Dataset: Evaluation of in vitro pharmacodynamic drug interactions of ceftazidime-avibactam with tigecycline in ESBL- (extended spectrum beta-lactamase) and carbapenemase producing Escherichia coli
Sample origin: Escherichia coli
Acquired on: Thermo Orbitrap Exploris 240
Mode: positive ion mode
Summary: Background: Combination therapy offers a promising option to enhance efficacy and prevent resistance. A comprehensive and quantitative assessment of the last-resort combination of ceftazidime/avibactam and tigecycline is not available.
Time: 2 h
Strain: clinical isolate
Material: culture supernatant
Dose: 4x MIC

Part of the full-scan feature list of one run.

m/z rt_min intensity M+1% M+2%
138.055 5.98 5.9e5 - -
357.213 5.99 4.9e6 20 -
131.118 5.99 4.2e6 9 -
543.313 5.99 1.7e6 25 -
472.285 5.99 1.4e6 - -
681.384 5.99 9.3e5 32 -
395.169 5.99 6.1e5 - -
247.117 6.01 2.3e6 - -
247.102 6.01 1.8e6 - -
373.160 6.01 9.1e5 - -
603.316 6.01 8.3e5 - -
706.379 6.01 7.1e5 - -
578.321 6.02 3.2e6 23 -
471.292 6.02 2.0e6 25 -
61.011 6.02 1.7e6 - -
358.161 6.02 1.4e6 22 -
248.111 6.02 1.3e6 - -
643.347 6.02 1.1e6 - -
355.161 6.02 8.7e5 - -
150.053 6.02 8.7e5 - -
61.778 6.02 6.0e5 - -
699.340 6.04 5.9e6 34 7
173.128 6.04 5.2e6 10 -
248.108 6.04 1.4e6 - -
376.153 6.04 1.1e6 - -
737.296 6.04 7.5e5 - -
471.281 6.05 5.7e6 - -
372.156 6.05 5.1e6 - -
721.322 6.05 2.7e6 24 -
74.060 6.05 9.1e5 - -
424.219 6.05 6.2e5 - -
150.083 6.05 5.9e5 - -
552.252 6.07 6.1e6 25 12
655.315 6.07 3.1e6 23 -
150.054 6.07 1.3e6 - -
628.300 6.07 7.0e5 44 -
606.316 6.07 6.6e5 - -
401.185 6.07 6.0e5 - -
156.072 6.08 6.8e6 - -
520.279 6.08 5.1e6 25 -
344.104 6.08 3.2e6 15 -
511.287 6.08 3.1e6 30 -
150.062 6.08 2.4e6 18 18
532.279 6.08 2.3e6 26 -
328.130 6.08 2.1e6 - -
138.055 6.08 1.7e6 - -
575.322 6.08 1.5e6 36 -
677.296 6.08 1.3e6 - -
87.026 6.08 1.0e6 - -
129.102 6.08 9.6e5 - -
611.289 6.08 8.5e5 - -
150.033 6.08 7.8e5 - -
352.021 6.08 5.8e5 - -
378.202 6.10 3.8e6 23 -
151.058 6.10 2.5e6 - -
106.049 6.10 1.3e6 - -
667.377 6.10 1.3e6 44 -
657.324 6.10 1.2e6 33 -
531.295 6.10 9.5e5 - -
445.265 6.10 6.3e5 - -
591.316 6.12 4.7e6 28 -
102.055 6.12 4.1e6 - -
330.202 6.12 3.9e6 19 -
61.011 6.12 2.9e6 - -
138.048 6.12 1.6e6 - -
286.184 6.12 1.3e6 - -
105.056 6.12 1.3e6 - -
239.114 6.12 1.1e6 - -
316.198 6.12 8.3e5 - -
615.370 6.12 8.1e5 - -
109.063 6.12 7.0e5 - -
613.298 6.12 6.9e5 - -
183.149 6.13 1.9e6 - -
505.276 6.13 1.6e6 17 -
251.114 6.13 1.3e6 - -
400.186 6.13 1.1e6 - -
151.055 6.13 9.7e5 - -
663.370 6.13 8.3e5 38 -
481.206 6.13 6.4e5 - -
609.300 6.13 6.1e5 - -
228.419 6.13 6.0e5 - -
324.132 6.15 6.3e6 18 9
470.297 6.15 2.8e6 23 -
211.144 6.15 2.6e6 14 -
287.173 6.15 2.5e6 - -
593.326 6.15 2.0e6 24 -
150.055 6.15 1.7e6 - -
197.128 6.15 1.2e6 - -
245.149 6.15 1.2e6 - -
320.197 6.15 1.0e6 - -
519.255 6.15 7.5e5 - -
483.292 6.15 6.4e5 - -
218.121 6.15 5.7e5 - -
308.158 6.16 4.3e6 14 -
150.063 6.16 1.8e6 - -
444.253 6.16 1.2e6 - -
349.206 6.16 1.1e6 - -
511.323 6.16 9.8e5 27 -
215.134 6.16 6.3e5 - -
491.250 6.18 2.8e6 29 -
400.219 6.18 2.5e6 21 -
527.282 6.18 2.3e6 27 -
645.381 6.18 2.1e6 35 -
352.186 6.18 1.3e6 27 -
556.333 6.18 1.1e6 28 -
465.232 6.18 7.9e5 - -
302.207 6.18 7.2e5 - -
659.397 6.18 6.1e5 - -
185.128 6.19 1.1e6 - -
313.121 6.19 9.9e5 - -
320.160 6.19 6.1e5 - -
443.250 6.21 4.6e6 - -
419.145 6.21 4.0e6 20 -
157.133 6.21 2.8e6 8 -
457.265 6.21 2.5e6 24 -
296.179 6.21 1.7e6 - -
90.055 6.22 1.9e6 - -
588.359 6.24 1.1e6 29 -
599.375 6.24 8.4e5 - -
203.145 6.24 7.6e5 - -
229.118 6.24 6.3e5 - -
204.136 6.24 6.1e5 - -
683.371 6.26 9.2e5 38 -
74.060 6.26 8.9e5 - -
369.249 6.26 8.8e5 26 -
733.433 6.26 8.5e5 55 -
457.277 6.26 6.8e5 - -
433.276 6.26 6.5e5 - -
348.203 6.27 5.8e6 - -
60.055 6.27 2.1e6 - -
555.244 6.27 1.2e6 35 -
508.287 6.27 1.1e6 22 -
396.210 6.27 6.2e5 - -
452.190 6.27 5.8e5 - -
60.056 6.29 3.0e6 - -
473.282 6.29 9.9e5 - -
487.195 6.29 7.7e5 - -
436.216 6.29 7.0e5 - -
209.128 6.30 1.9e6 16 -
414.234 6.32 4.1e6 19 -
456.208 6.32 9.1e5 - -
449.239 6.33 6.3e6 24 3
145.108 6.33 4.7e6 7 -
585.360 6.33 3.1e6 25 8
359.145 6.33 2.9e6 18 -
441.234 6.33 2.8e6 21 -
172.097 6.33 2.5e6 9 -
200.103 6.33 2.0e6 11 -
419.261 6.33 2.0e6 21 -
429.270 6.33 1.5e6 30 -
431.250 6.33 9.5e5 - -
102.055 6.33 9.1e5 - -
471.221 6.33 8.2e5 - -
399.223 6.33 6.9e5 - -
226.130 6.35 3.3e6 12 -
215.132 6.35 1.1e6 - -
191.118 6.35 9.6e5 - -
462.234 6.35 9.4e5 - -
320.171 6.36 3.9e6 20 -
215.133 6.36 1.2e6 - -
233.141 6.36 1.2e6 - -
132.065 6.36 9.8e5 - -
472.276 6.36 7.4e5 - -
233.139 6.36 5.7e5 - -
719.417 6.38 6.6e6 34 11
491.250 6.38 3.9e6 32 -
243.134 6.38 3.4e6 - -
582.324 6.38 3.1e6 32 -
130.050 6.38 2.0e6 8 -
90.055 6.38 1.9e6 - -
157.097 6.38 9.9e5 - -
197.128 6.38 8.2e5 - -
217.143 6.38 6.6e5 - -
225.123 6.38 6.5e5 - -
361.210 6.38 5.9e5 - -
645.417 6.38 5.8e5 - -
382.194 6.39 6.3e6 16 -
398.168 6.39 6.2e6 18 7
574.344 6.39 4.2e6 27 -
380.193 6.39 2.8e6 15 -
741.399 6.39 1.7e6 42 -
638.338 6.39 1.6e6 32 -
444.245 6.39 1.3e6 21 -
757.373 6.39 8.5e5 36 -
146.092 6.41 6.3e6 13 -
74.060 6.41 3.0e6 - -
212.037 6.41 1.0e6 - -
592.354 6.41 8.9e5 26 -
675.391 6.41 7.1e5 30 -
350.134 6.41 6.1e5 - -
187.144 6.42 6.3e6 - -
281.149 6.42 4.2e6 15 -
255.131 6.42 3.9e6 9 -
234.146 6.42 2.1e6 - -
126.077 6.42 1.7e6 - -
238.107 6.42 1.6e6 - -
271.105 6.42 1.6e6 - -
327.118 6.42 1.1e6 - -
397.255 6.42 9.8e5 - -
74.059 6.42 9.2e5 - -
